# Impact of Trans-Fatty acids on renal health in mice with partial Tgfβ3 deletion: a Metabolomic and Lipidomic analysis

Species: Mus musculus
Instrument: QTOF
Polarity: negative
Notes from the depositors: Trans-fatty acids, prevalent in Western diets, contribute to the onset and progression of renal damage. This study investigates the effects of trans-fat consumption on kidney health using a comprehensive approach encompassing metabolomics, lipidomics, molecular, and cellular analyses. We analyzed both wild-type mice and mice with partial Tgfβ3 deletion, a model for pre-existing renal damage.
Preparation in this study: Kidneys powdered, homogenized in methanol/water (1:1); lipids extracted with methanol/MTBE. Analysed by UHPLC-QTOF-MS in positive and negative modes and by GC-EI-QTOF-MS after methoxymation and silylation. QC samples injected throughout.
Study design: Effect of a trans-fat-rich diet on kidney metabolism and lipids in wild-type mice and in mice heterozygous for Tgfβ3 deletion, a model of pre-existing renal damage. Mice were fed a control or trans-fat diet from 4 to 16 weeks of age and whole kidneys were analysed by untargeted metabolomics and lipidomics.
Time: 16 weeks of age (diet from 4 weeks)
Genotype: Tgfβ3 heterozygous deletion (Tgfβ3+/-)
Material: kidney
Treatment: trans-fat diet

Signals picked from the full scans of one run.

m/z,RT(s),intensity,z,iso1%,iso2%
190.977,1373,8.6e2,-,-,-
174.878,1374,2.3e3,-,-,-
371.900,1374,9.8e2,-,-,-
250.982,1374,8.8e2,-,-,-
129.880,1375,2.2e3,-,-,-
231.989,1375,2.1e3,-,-,-
172.868,1375,1.4e3,-,-,-
374.955,1375,1.2e3,-,-,-
390.874,1375,9.0e2,-,-,-
213.916,1375,8.6e2,-,-,-
260.916,1376,1.3e3,-,-,-
424.985,1376,9.9e2,-,-,-
1115.988,1376,9.2e2,-,-,-
178.977,1377,1.2e3,-,-,-
291.884,1377,1.1e3,-,-,-
200.986,1377,1.0e3,-,-,-
690.963,1377,9.5e2,-,-,-
278.987,1378,2.9e3,-,-,-
173.871,1378,2.7e3,-,-,-
772.948,1378,1.3e3,-,-,-
340.857,1379,1.2e3,-,-,-
624.963,1379,8.8e2,-,-,-
180.914,1380,1.6e3,-,-,-
268.983,1380,9.7e2,-,-,-
228.990,1381,3.3e3,-,-,-
95.953,1381,1.2e3,-,-,-
232.891,1381,9.0e2,-,-,-
822.944,1382,1.4e3,-,-,-
188.944,1383,1.5e3,-,-,-
296.990,1384,1.7e3,-,-,-
724.956,1384,9.5e2,-,-,-
372.974,1384,9.3e2,-,-,-
233.930,1384,9.3e2,-,-,-
681.960,1385,2.1e3,-,-,-
308.978,1385,1.1e3,-,-,-
147.893,1385,9.7e2,-,-,-
458.863,1386,9.8e2,-,-,-
172.991,1387,3.3e3,-,-,-
229.916,1387,1.1e3,-,-,-
854.968,1387,1.0e3,-,-,-
